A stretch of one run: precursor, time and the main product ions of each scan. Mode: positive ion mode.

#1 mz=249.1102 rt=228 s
++++ above 50% of base peak: 249.1122
+++ 20-50%: 105.0704; 134.1042; 167.9122; 169.1199; 195.1405
++ 5-20%: 93.0692; 188.9749; 200.1177; 236.1172

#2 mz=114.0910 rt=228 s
++++ above 50% of base peak: 114.0911
++ 5-20%: 113.0284; 114.4276

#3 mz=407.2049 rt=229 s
++++ above 50% of base peak: 151.0768; 251.1271; 407.2055
+++ 20-50%: 128.0392; 172.0852; 176.0772; 203.0701; 243.1829; 293.1285; 303.1468

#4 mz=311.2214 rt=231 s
++++ above 50% of base peak: 127.1118; 293.2074; 311.2255
+++ 20-50%: 107.0892; 183.0777; 211.1640; 213.1699; 245.1241; 271.7001; 291.1974

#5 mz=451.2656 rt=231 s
++++ above 50% of base peak: 451.2622
+++ 20-50%: 143.1042; 161.1348; 171.1022; 235.1497; 248.1368; 359.1808; 412.2714; 449.2451; 449.2780

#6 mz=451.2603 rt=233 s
++++ above 50% of base peak: 451.2647
+++ 20-50%: 151.0816; 171.1033; 223.1288; 227.1304; 233.0782; 261.1404; 334.1816; 413.2155; 417.2511

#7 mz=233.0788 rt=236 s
++++ above 50% of base peak: 113.0581; 129.0196; 208.2328; 210.0988; 213.1004; 233.0800
+++ 20-50%: 174.0833; 181.1222; 215.1250; 217.1064

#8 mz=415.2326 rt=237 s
++++ above 50% of base peak: 155.1024; 166.0498; 181.0499; 191.0723; 231.1280; 299.2207; 389.1222; 397.1710; 413.1723; 415.2303

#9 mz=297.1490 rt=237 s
++++ above 50% of base peak: 279.1377; 297.1513
+++ 20-50%: 83.0498; 91.0531; 99.0818; 200.0784; 267.1745; 275.1157; 278.1344; 279.1608

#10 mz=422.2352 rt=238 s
++++ above 50% of base peak: 385.2244; 387.2131; 406.2194
+++ 20-50%: 195.1211; 214.1581; 217.1420; 235.1042; 243.1302; 282.1604; 369.2537

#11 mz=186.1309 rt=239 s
++++ above 50% of base peak: 95.0531; 107.0337; 158.0917; 161.0668; 163.1153
+++ 20-50%: 79.0536; 109.0629; 116.9700; 145.1051; 186.1281

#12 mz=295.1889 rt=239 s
++++ above 50% of base peak: 97.0677; 125.0893; 137.1020; 145.1209; 170.1945; 191.1428; 207.1127; 212.1380; 217.0508; 284.1206

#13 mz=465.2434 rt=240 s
++++ above 50% of base peak: 146.0900; 191.1125; 205.1206; 213.1100; 285.1536; 391.2466; 412.2313; 427.2267; 463.2331; 465.2479

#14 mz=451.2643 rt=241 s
++++ above 50% of base peak: 159.1050; 451.2645
+++ 20-50%: 123.1054; 163.0687; 345.1179; 351.1936; 354.0457; 417.2544; 443.7832; 449.2502

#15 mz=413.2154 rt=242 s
++++ above 50% of base peak: 413.2121
+++ 20-50%: 149.0970; 155.1109; 170.1221; 174.1071; 204.1113; 211.0954; 369.2196; 393.2589; 397.2229

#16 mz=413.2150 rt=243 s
++++ above 50% of base peak: 413.2154
+++ 20-50%: 118.0865; 125.0935; 153.0897; 155.1059; 203.0929; 224.1340; 227.1308; 259.1033; 351.0411

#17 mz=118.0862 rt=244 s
++++ above 50% of base peak: 118.0857
+++ 20-50%: 118.0368; 118.1146
++ 5-20%: 116.9723

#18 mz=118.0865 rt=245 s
++++ above 50% of base peak: 118.0872

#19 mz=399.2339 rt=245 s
++++ above 50% of base peak: 123.0566; 128.0797; 179.0654; 182.0840; 197.1116; 203.0730; 209.1145; 285.1335; 327.0755; 361.2336

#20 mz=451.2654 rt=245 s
++++ above 50% of base peak: 449.2488; 451.2677
+++ 20-50%: 217.1123; 217.1533; 236.1081; 319.7610; 335.1748; 370.1060; 391.1497; 449.2224

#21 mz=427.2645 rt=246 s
++++ above 50% of base peak: 427.2667
+++ 20-50%: 93.0692; 140.1448; 149.1001; 165.0523; 291.1570; 347.2076; 363.1443; 377.1302; 395.2718

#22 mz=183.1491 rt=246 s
++++ above 50% of base peak: 156.1412
+++ 20-50%: 81.0743; 88.9334; 91.0531; 97.9705; 123.1184; 134.0214; 141.9598; 159.9654; 176.0931

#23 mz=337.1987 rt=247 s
++++ above 50% of base peak: 337.1987
+++ 20-50%: 107.0831; 123.1206; 124.1108; 151.0769; 220.1665; 261.1423; 291.6932; 335.1399; 335.2423

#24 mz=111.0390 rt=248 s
++++ above 50% of base peak: 88.0209
+++ 20-50%: 93.0367; 97.0267

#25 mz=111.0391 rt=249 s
++++ above 50% of base peak: 98.5139; 108.5404
+++ 20-50%: 88.0227; 88.5214; 89.5061; 99.0125
++ 5-20%: 98.6114; 99.5315; 108.5176; 108.7000

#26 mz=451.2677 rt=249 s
++++ above 50% of base peak: 451.2687
+++ 20-50%: 209.0759; 335.1819; 433.2076; 449.2531
++ 5-20%: 111.0463; 217.1086; 234.0994; 431.2668; 449.2049

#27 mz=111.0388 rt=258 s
++++ above 50% of base peak: 97.0285; 99.0145
+++ 20-50%: 88.0264; 91.0265; 108.0583
++ 5-20%: 96.0071

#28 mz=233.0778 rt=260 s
++++ above 50% of base peak: 217.1064; 233.0775
+++ 20-50%: 215.0725; 216.1438; 217.1855; 218.1094; 227.8365

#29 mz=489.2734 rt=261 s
++++ above 50% of base peak: 101.0585; 107.0872; 142.1310; 303.2057; 351.1989; 419.2722; 435.1980; 435.2768; 451.2688; 489.2722

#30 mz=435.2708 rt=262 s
++++ above 50% of base peak: 125.0938; 151.1208; 315.1068; 376.1424; 417.2189; 418.3404; 420.2862; 435.2682
+++ 20-50%: 191.0686; 234.1145

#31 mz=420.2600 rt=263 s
++++ above 50% of base peak: 159.0624; 191.0632; 211.1375; 229.1569; 231.1251; 306.1066; 339.1720; 367.2488; 381.1870; 420.2578

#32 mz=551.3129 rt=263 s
++++ above 50% of base peak: 104.1048; 195.1017; 265.1378; 348.2122; 349.2034; 394.1936; 402.3064; 431.9570; 510.0085; 549.2775

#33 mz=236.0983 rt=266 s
++++ above 50% of base peak: 218.1455
+++ 20-50%: 115.0793; 125.0939; 128.0393; 146.0613; 172.1009; 189.0489; 219.1513; 226.1025; 227.0541

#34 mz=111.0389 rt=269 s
++++ above 50% of base peak: 77.9984; 87.0036; 88.0227; 99.0145; 105.0114; 106.0304
+++ 20-50%: 97.0325; 100.0299

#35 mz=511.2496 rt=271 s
++++ above 50% of base peak: 95.0104; 133.1046; 168.0873; 175.1155; 179.0678; 187.0748; 249.1305; 267.1157; 269.1306; 509.2426

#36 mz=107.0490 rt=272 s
++++ above 50% of base peak: 107.0488
+++ 20-50%: 107.0871
++ 5-20%: 107.4680

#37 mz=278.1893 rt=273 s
++++ above 50% of base peak: 92.0574; 109.0671; 117.0668; 147.1131; 153.0921; 159.0824; 178.0745; 219.0558; 233.1274; 261.8817

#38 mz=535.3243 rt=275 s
++++ above 50% of base peak: 124.0865; 147.1952; 535.3183
+++ 20-50%: 113.0687; 115.0687; 168.1134; 185.0820; 331.1510; 436.2733; 519.4259

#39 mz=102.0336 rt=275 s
++++ above 50% of base peak: 88.0234
+++ 20-50%: 88.0377
++ 5-20%: 79.0148

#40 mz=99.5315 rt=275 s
++++ above 50% of base peak: 87.9519; 97.0306

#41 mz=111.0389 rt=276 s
++++ above 50% of base peak: 88.0247; 91.0266; 97.0306; 108.0151
+++ 20-50%: 99.9922

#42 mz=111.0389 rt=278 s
++++ above 50% of base peak: 87.0035; 88.0247; 96.0071; 98.0239; 99.0124; 100.0119; 108.0128

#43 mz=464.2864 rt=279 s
++++ above 50% of base peak: 95.0530; 125.0964; 169.1250; 189.1113; 227.1279; 259.1524; 319.1567; 381.1517; 429.2470; 445.2917

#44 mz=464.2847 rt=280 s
++++ above 50% of base peak: 245.1406; 249.1042
+++ 20-50%: 139.1087; 165.1032; 241.1495; 249.1744; 365.2684; 417.2552; 429.2379; 447.2642

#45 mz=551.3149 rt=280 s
++++ above 50% of base peak: 140.0694; 171.1029; 217.1473; 269.1828; 415.2354; 519.3252; 528.5167; 548.3303; 549.2892; 551.3214

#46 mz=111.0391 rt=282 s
++++ above 50% of base peak: 87.0054; 97.0286; 99.0145
+++ 20-50%: 100.1353; 101.8674

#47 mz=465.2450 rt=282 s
++++ above 50% of base peak: 129.0557; 133.0657; 297.1306; 465.2491
+++ 20-50%: 89.0590; 113.0664; 279.1597; 323.1433; 429.1933; 463.2750

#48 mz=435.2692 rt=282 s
++++ above 50% of base peak: 435.2698
+++ 20-50%: 106.1368; 123.0808; 211.0825; 227.9505; 245.1367; 266.2556; 291.1026; 327.1977; 433.2110

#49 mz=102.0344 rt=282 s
++++ above 50% of base peak: 90.5236; 99.5310
+++ 20-50%: 88.0246
++ 5-20%: 89.0402
+ below 5%: 88.4036

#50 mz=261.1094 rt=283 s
++++ above 50% of base peak: 162.0042; 198.8402; 207.1385; 261.1081
+++ 20-50%: 111.0798; 180.1070; 188.0906; 209.1260; 219.1323; 245.1430

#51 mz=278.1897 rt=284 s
++++ above 50% of base peak: 117.0696; 131.0758; 170.1920; 176.9488; 203.0843; 217.1124; 218.1035; 233.1290; 249.0931; 249.1245

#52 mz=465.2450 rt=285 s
++++ above 50% of base peak: 463.2567; 465.2499
+++ 20-50%: 137.0986; 153.1290; 227.1410; 237.0785; 241.1395; 255.1378; 267.0804; 321.2096

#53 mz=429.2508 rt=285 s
++++ above 50% of base peak: 109.0630; 137.0533; 149.0969; 247.9399; 262.1424; 315.0507; 348.2197; 395.2667; 417.1502; 427.2270

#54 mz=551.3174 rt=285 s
++++ above 50% of base peak: 134.1066; 172.1166; 193.1159; 226.1264; 227.1303; 251.1663; 511.2484; 548.3241; 549.3074; 551.3107

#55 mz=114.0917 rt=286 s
++++ above 50% of base peak: 114.0926
++ 5-20%: 92.2999

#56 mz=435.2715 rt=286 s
++++ above 50% of base peak: 435.2730
+++ 20-50%: 135.0776; 135.1168; 227.1230; 229.1483; 289.1423; 291.1876; 399.2318; 416.4684; 417.2173

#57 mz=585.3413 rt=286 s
++++ above 50% of base peak: 85.0620; 143.1068; 177.1314; 179.1399; 285.1605; 292.1586; 502.2536; 547.3453; 565.3616; 585.3425

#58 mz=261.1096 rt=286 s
++++ above 50% of base peak: 261.1126
+++ 20-50%: 95.0473; 109.0651; 162.0043; 180.0164; 215.0989; 219.1360; 243.1180; 244.1606; 251.0737

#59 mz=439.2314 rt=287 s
++++ above 50% of base peak: 439.2295
+++ 20-50%: 195.1350; 207.1042; 223.1291; 238.0764; 241.1011; 251.1147; 323.0363; 359.2076; 437.2608

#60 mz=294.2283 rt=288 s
++++ above 50% of base peak: 171.1388; 172.1369
+++ 20-50%: 109.0983; 123.1140; 136.1239; 155.1034; 160.0618; 176.1512; 245.0995; 269.1147

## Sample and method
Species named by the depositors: Homo sapiens
MS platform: maXis
Preparation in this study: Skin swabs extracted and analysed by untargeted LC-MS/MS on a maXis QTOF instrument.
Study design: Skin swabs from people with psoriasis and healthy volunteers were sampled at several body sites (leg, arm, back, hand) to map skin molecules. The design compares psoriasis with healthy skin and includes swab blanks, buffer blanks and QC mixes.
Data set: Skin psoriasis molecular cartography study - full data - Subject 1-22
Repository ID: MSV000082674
